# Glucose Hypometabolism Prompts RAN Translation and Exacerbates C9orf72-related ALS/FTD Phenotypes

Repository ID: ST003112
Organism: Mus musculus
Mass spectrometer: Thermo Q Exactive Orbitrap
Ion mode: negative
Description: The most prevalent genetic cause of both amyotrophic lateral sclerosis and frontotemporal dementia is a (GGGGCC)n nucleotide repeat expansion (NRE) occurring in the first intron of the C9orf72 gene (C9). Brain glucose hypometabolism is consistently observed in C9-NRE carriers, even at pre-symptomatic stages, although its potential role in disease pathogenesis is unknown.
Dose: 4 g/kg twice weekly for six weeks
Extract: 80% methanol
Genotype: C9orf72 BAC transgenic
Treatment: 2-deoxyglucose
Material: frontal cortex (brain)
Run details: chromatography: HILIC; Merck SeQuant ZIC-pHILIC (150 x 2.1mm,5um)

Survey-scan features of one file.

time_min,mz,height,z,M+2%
5.82,133.050,2.5e4,-,-
5.86,116.928,1.3e5,-,-
5.86,393.195,5.9e4,1,-
5.86,362.988,4.6e4,-,-
5.89,479.065,5.8e4,-,-
5.89,243.072,5.4e4,-,-
5.89,347.047,4.8e4,-,-
5.89,385.086,3.7e4,-,-
5.89,227.103,2.9e4,-,-
5.89,242.966,2.6e4,-,-
5.89,149.944,2.4e4,-,-
5.91,419.044,3.4e5,1,15
5.91,147.066,1.0e5,-,-
5.91,494.121,8.7e4,-,-
5.91,174.829,6.5e4,-,-
5.91,147.946,5.5e4,-,-
5.91,482.039,5.1e4,-,-
5.91,591.117,4.7e4,-,-
5.91,360.998,4.1e4,-,-
5.91,342.987,3.5e4,-,-
5.91,210.026,3.4e4,-,-
5.91,301.021,3.3e4,-,-
5.91,119.030,3.3e4,-,-
5.91,289.067,2.9e4,-,-
5.91,145.087,2.7e4,-,-
5.91,454.150,2.5e4,-,-
5.93,170.833,3.6e5,1,49
5.93,295.609,2.4e5,2,-
5.93,168.836,2.1e5,-,-
5.93,455.021,1.7e5,1,53
5.93,398.142,1.3e5,1,-
5.93,200.056,9.0e4,-,-
5.93,244.059,8.3e4,-,-
5.93,671.099,6.8e4,1,-
5.93,509.113,6.5e4,1,-
5.93,341.039,5.4e4,-,-
5.93,401.051,5.2e4,-,-
5.93,269.059,3.4e4,-,-
5.93,483.055,3.2e4,-,-
5.93,435.089,2.9e4,-,-
5.93,176.826,2.8e4,-,-
5.93,280.036,2.5e4,-,-
5.95,225.051,5.6e4,-,-
5.95,429.050,3.7e4,-,-
5.97,407.068,1.2e5,1,-
5.97,172.061,5.4e4,-,-
5.97,243.160,3.1e4,-,-
5.99,519.102,2.1e5,1,9
5.99,592.225,6.8e4,1,-
5.99,180.033,3.3e4,-,-
5.99,397.055,2.5e4,-,-
6.01,123.902,1.7e5,-,-
6.01,378.061,1.7e5,1,-
6.01,518.106,4.9e4,-,-
6.01,119.030,3.5e4,-,-
6.01,132.868,3.0e4,-,-
6.01,151.007,2.4e4,-,-
6.03,125.900,6.1e4,-,-
6.06,327.069,2.3e5,1,9
6.06,191.073,9.2e4,-,-
6.06,543.088,4.4e4,-,-
6.06,331.047,3.6e4,-,-
6.06,305.099,3.5e4,-,-
6.06,341.084,2.6e4,-,-
6.08,195.087,1.1e5,-,-
6.08,245.077,6.4e4,-,-
6.08,135.066,4.7e4,-,-
6.08,332.039,4.3e4,-,-
6.08,483.085,3.2e4,-,-
6.08,402.046,3.1e4,-,-
6.10,135.024,4.7e4,-,-
6.12,401.082,3.8e4,-,-
6.14,379.100,2.6e5,1,-
6.14,403.086,1.0e5,1,-
6.14,220.008,7.6e4,-,-
6.14,138.056,5.1e4,-,-
6.16,152.986,6.1e4,-,-
6.16,126.953,4.0e4,-,-
6.18,135.025,1.4e5,-,-
6.18,135.038,6.0e4,-,-
6.18,397.036,5.4e4,-,-
6.20,135.072,9.5e4,-,-
6.20,369.037,5.0e4,-,-
6.20,233.008,3.7e4,-,-
6.20,125.900,3.6e4,-,-
6.20,294.048,3.1e4,-,-
6.20,109.029,2.7e4,-,-
6.22,136.028,3.3e5,1,-
6.22,271.069,1.2e5,-,-
6.22,451.072,4.9e4,-,-
6.22,195.013,4.5e4,-,-
6.22,202.053,4.2e4,-,-
6.22,126.905,2.9e4,-,-
6.25,192.990,7.7e4,-,-
6.25,451.040,6.8e4,-,-
6.25,158.910,5.7e4,-,-
6.25,239.140,5.1e4,-,-
6.25,346.119,4.8e4,-,-
6.25,165.055,3.1e4,-,-
6.25,194.986,2.9e4,-,-
6.27,375.054,3.3e5,1,-
6.27,171.008,2.8e5,1,30
6.27,191.082,2.2e5,1,-
6.27,309.025,1.1e5,-,-
6.27,217.119,7.2e4,-,-
6.27,533.074,5.4e4,-,-
6.27,212.002,5.1e4,-,-
6.27,391.029,4.9e4,-,-
6.27,239.016,4.0e4,-,-
6.27,155.874,3.9e4,-,-
6.27,309.047,3.9e4,-,-
6.27,187.061,3.7e4,-,-
6.27,185.045,3.5e4,-,-
6.27,204.087,3.0e4,-,-
6.27,359.046,2.8e4,-,-
6.27,92.025,2.6e4,-,-
6.27,609.061,2.6e4,-,-
6.27,473.031,2.5e4,-,-
6.29,192.033,2.8e5,1,-
6.29,299.037,2.7e5,1,-
6.29,148.906,1.5e5,-,-
6.29,411.160,1.2e5,-,-
6.29,457.058,8.0e4,-,-
6.29,124.004,7.7e4,-,-
6.29,134.991,7.0e4,-,-
6.29,135.073,6.3e4,-,-
6.29,533.044,3.6e4,-,-
6.29,238.108,3.5e4,-,-
6.29,173.056,3.3e4,-,-
6.31,321.019,1.0e5,-,-
6.31,375.023,7.2e4,-,-
6.31,155.035,4.4e4,-,-
6.31,313.096,4.1e4,-,-
6.31,276.931,3.7e4,-,-
6.31,315.011,3.4e4,-,-
6.31,336.993,2.9e4,-,-
6.33,98.967,3.0e5,-,-
6.33,130.051,1.4e5,-,-
6.33,311.099,1.0e5,-,-
6.33,157.013,9.6e4,-,-
6.33,335.143,7.5e4,-,-
6.33,242.961,5.8e4,-,-
6.33,138.987,5.4e4,-,-
6.33,198.954,5.1e4,-,-
6.33,183.006,3.8e4,-,-
6.33,241.965,2.8e4,-,-
6.33,302.928,2.7e4,-,-
6.33,397.004,2.7e4,-,-
6.33,164.984,2.6e4,-,-
6.33,258.975,2.6e4,-,-
6.33,380.905,2.5e4,-,-
6.33,88.988,2.5e4,-,-
6.35,94.980,3.0e5,-,-
6.35,122.025,1.8e5,-,-
6.35,232.979,1.7e5,-,-
6.35,208.934,1.5e5,-,-
6.35,210.931,5.6e4,-,-
6.35,154.947,4.4e4,-,-
6.35,174.954,4.1e4,-,-
6.35,130.957,3.8e4,-,-
6.35,269.077,3.5e4,-,-
6.35,258.921,3.2e4,-,-
6.35,232.924,2.7e4,-,-
6.37,146.908,3.4e5,-,-
6.37,148.906,1.4e5,-,-
6.37,294.601,7.2e4,2,-
6.37,173.957,6.3e4,-,-
6.37,129.030,3.7e4,-,-
6.39,168.836,2.4e5,-,-
6.39,283.034,1.7e5,-,-
6.39,207.063,8.9e4,-,-
6.39,178.880,8.3e4,-,-
6.39,174.829,7.9e4,-,-
6.39,285.031,6.1e4,-,-
6.39,180.879,3.5e4,-,-
6.42,170.833,3.6e5,1,51
6.42,175.025,1.5e5,-,-
6.42,302.066,8.3e4,-,-
6.42,247.057,7.0e4,-,-
6.42,289.066,3.9e4,-,-
6.42,135.050,3.4e4,-,-
6.42,176.826,2.5e4,-,-
6.44,381.009,4.2e4,-,-
6.44,246.981,3.8e4,-,-
6.44,263.012,2.7e4,-,-
6.44,256.996,2.7e4,-,-
6.46,181.009,6.7e4,-,-
6.46,115.015,5.6e4,-,-
6.46,204.970,3.0e4,-,-
6.50,253.093,1.8e5,1,-
6.50,310.053,8.2e4,-,-
6.50,193.072,2.5e4,-,-
6.53,220.028,3.4e4,-,-
6.53,141.011,2.7e4,-,-
6.53,125.900,2.5e4,-,-
6.53,340.924,2.4e4,-,-
6.55,232.105,4.2e4,-,-
6.55,187.108,3.2e4,-,-
6.55,164.063,3.1e4,-,-
6.55,351.132,2.5e4,-,-
6.57,246.074,1.7e5,1,-
6.57,162.023,9.1e4,-,-
6.57,132.982,5.8e4,-,-
6.57,322.061,3.1e4,-,-
6.59,147.045,8.9e4,-,-
6.59,135.066,4.4e4,-,-
6.59,338.037,2.8e4,-,-
6.61,326.147,1.5e5,-,-
6.61,158.046,9.8e4,-,-
6.61,352.104,3.1e4,-,-
6.63,236.005,3.0e5,1,-
6.63,197.044,2.5e5,-,-
6.63,119.046,1.0e5,-,-
6.63,125.900,4.3e4,-,-
6.63,164.064,4.1e4,-,-
6.63,213.017,3.9e4,-,-
6.63,299.935,3.7e4,-,-
6.63,119.030,3.7e4,-,-
6.63,297.938,3.4e4,-,-
6.63,202.990,3.3e4,-,-
6.63,301.933,2.6e4,-,-
6.65,221.089,1.8e5,-,-
6.65,297.614,1.0e5,2,-
6.65,199.041,8.5e4,-,-
6.65,224.063,7.8e4,-,-
6.65,164.077,2.8e4,-,-
6.67,91.020,1.2e5,-,-
6.67,616.222,4.5e4,1,-
6.70,398.665,4.0e4,2,-
6.72,500.713,5.2e4,-,-
6.72,222.077,3.7e4,-,-
6.72,141.023,3.2e4,-,-
6.72,369.083,3.2e4,-,-
6.72,263.124,2.6e4,-,-
6.72,296.074,2.6e4,-,-
6.72,201.088,2.5e4,-,-
6.74,158.118,1.6e5,1,-
6.74,223.020,9.7e4,-,-
6.74,124.004,7.9e4,-,-
6.74,262.129,6.4e4,-,-
6.74,218.139,2.9e4,-,-
6.74,344.132,2.9e4,-,-
6.74,441.223,2.9e4,-,-
6.76,264.108,1.1e5,-,-
6.76,163.018,1.1e5,-,-
6.76,202.108,9.0e4,-,-
6.76,240.063,8.4e4,-,-
6.76,130.082,7.1e4,-,-
6.76,373.195,5.2e4,-,-
6.76,267.082,4.7e4,-,-
6.76,345.114,3.3e4,-,-
6.76,285.093,3.2e4,-,-
6.76,158.989,2.9e4,-,-
6.76,466.226,2.8e4,-,-
6.78,125.900,4.4e4,-,-
6.78,131.084,3.8e4,-,-
6.78,377.106,2.5e4,-,-
6.78,119.001,2.5e4,-,-
6.80,212.090,5.3e4,-,-
6.80,204.087,4.5e4,-,-
6.80,141.011,3.1e4,-,-
6.80,149.944,3.1e4,-,-
6.80,263.099,2.6e4,-,-
6.80,295.063,2.6e4,-,-
6.80,213.026,2.5e4,-,-
6.82,143.021,4.2e4,-,-
6.82,96.987,2.6e4,-,-
6.84,130.091,6.7e4,-,-
6.84,223.093,2.7e4,-,-
6.86,393.131,2.4e5,1,-
6.86,336.109,1.8e5,1,-
6.86,325.107,5.3e4,-,-
6.86,553.173,2.9e4,-,-
6.86,164.002,2.6e4,-,-
6.86,130.127,2.5e4,-,-
6.88,155.046,1.6e5,-,-
6.88,253.031,5.5e4,-,-
6.88,293.121,5.4e4,-,-
6.88,363.050,4.8e4,-,-
6.88,228.009,3.8e4,-,-
6.90,235.953,4.1e4,-,-
6.90,191.029,3.3e4,-,-
6.92,315.073,1.5e5,-,-
6.92,130.051,1.4e5,-,-
6.92,296.096,8.8e4,-,-
6.92,381.061,8.5e4,-,-
6.92,324.039,7.7e4,-,-
6.92,306.029,5.2e4,-,-
6.92,151.007,3.3e4,-,-
6.92,219.087,3.0e4,-,-
6.94,188.002,2.2e5,-,-
6.94,306.065,1.8e5,-,-
6.94,194.906,1.2e5,-,-
6.94,176.093,9.8e4,-,-
6.94,153.030,6.4e4,-,-
6.94,303.002,5.6e4,-,-
6.94,457.114,4.6e4,-,-
6.94,215.103,4.3e4,-,-
6.94,271.074,4.3e4,-,-
6.94,345.083,3.2e4,-,-
6.94,400.093,3.0e4,-,-
6.94,112.922,2.5e4,-,-
6.96,422.200,1.3e5,1,-
6.96,379.056,1.2e5,-,-
6.96,639.139,8.1e4,-,-
6.96,175.061,7.1e4,-,-
6.96,284.992,5.0e4,-,-
6.96,208.028,4.0e4,-,-
6.96,452.211,3.9e4,-,-
6.98,281.099,1.9e5,-,-
6.98,170.997,1.4e5,-,-
6.98,501.181,1.0e5,-,-
6.98,803.234,9.7e4,1,-
6.98,847.197,7.2e4,1,-
6.98,264.077,6.0e4,-,-
6.98,158.910,5.9e4,-,-
6.98,108.045,5.2e4,-,-
6.98,392.069,4.7e4,-,-
6.98,267.097,3.3e4,-,-
6.98,579.117,2.7e4,-,-
6.98,157.006,2.5e4,-,-
7.00,180.033,3.6e5,-,-
7.00,557.135,3.5e5,1,-
7.00,254.080,1.4e5,-,-
7.00,171.102,1.3e5,-,-
7.00,231.135,9.8e4,-,-
7.00,825.216,8.8e4,-,-
7.00,203.056,4.4e4,-,-
7.00,573.109,4.1e4,-,-
7.00,689.200,3.8e4,-,-
7.00,325.032,3.6e4,-,-
7.00,185.012,3.2e4,-,-
7.00,111.975,2.8e4,-,-
7.00,503.123,2.6e4,-,-
7.00,199.097,2.4e4,-,-
7.02,667.219,2.9e5,1,-
7.02,268.070,2.7e5,-,-
7.02,494.169,2.4e5,1,-
7.02,425.062,1.0e5,-,-
7.02,493.173,7.9e4,-,-
7.02,321.099,7.8e4,-,-
7.02,409.146,6.6e4,-,-
7.02,243.040,6.3e4,-,-
7.02,400.054,6.2e4,-,-
7.02,445.199,6.1e4,-,-
7.02,481.141,5.5e4,-,-
7.02,633.121,5.3e4,-,-
7.02,256.077,4.6e4,-,-
7.02,478.161,4.1e4,-,-
7.02,202.029,4.0e4,-,-
7.02,424.115,2.9e4,-,-
7.02,152.071,2.7e4,-,-
7.02,172.025,2.7e4,-,-
7.04,543.140,1.3e5,1,-
7.04,421.120,8.2e4,-,-
7.04,125.900,8.2e4,-,-
7.04,181.050,7.9e4,-,-
7.04,365.050,7.0e4,-,-
7.04,127.004,6.4e4,-,-
7.04,531.202,5.0e4,-,-
7.04,165.030,3.0e4,-,-
7.06,146.082,2.3e5,-,-
7.06,321.080,2.1e5,-,-
7.06,133.050,1.3e5,-,-
7.06,425.112,9.9e4,-,-
7.06,266.956,7.4e4,-,-
7.06,300.106,5.0e4,-,-
7.06,186.077,3.6e4,-,-
7.06,128.072,3.3e4,-,-
7.06,307.068,3.1e4,-,-
7.08,88.040,3.4e5,-,-
7.08,116.928,1.5e5,-,-
7.08,289.055,1.5e5,-,-
7.08,191.065,1.2e5,-,-
7.08,219.101,1.1e5,-,-
7.08,191.063,9.7e4,-,-
7.08,243.103,7.5e4,-,-
7.08,191.095,7.5e4,-,-
7.08,243.134,7.5e4,-,-
7.08,351.055,6.9e4,-,-
7.08,267.092,6.7e4,-,-
7.08,167.002,5.5e4,-,-
7.08,281.114,4.0e4,-,-
7.08,441.089,3.9e4,-,-
7.08,225.088,3.9e4,-,-
7.08,279.096,3.8e4,-,-
7.08,507.065,3.6e4,-,-
7.08,234.158,3.2e4,-,-
7.10,244.099,2.8e5,1,-
7.10,191.090,2.4e5,-,-
7.10,105.019,1.2e5,-,-
7.10,431.079,1.0e5,-,-
7.10,131.096,7.4e4,-,-
7.10,252.066,6.9e4,-,-
7.10,241.083,6.3e4,-,-
7.10,122.022,5.6e4,-,-
7.10,191.442,5.5e4,-,-
7.10,131.064,5.3e4,-,-
7.10,180.066,4.2e4,-,-
7.10,227.092,3.6e4,-,-
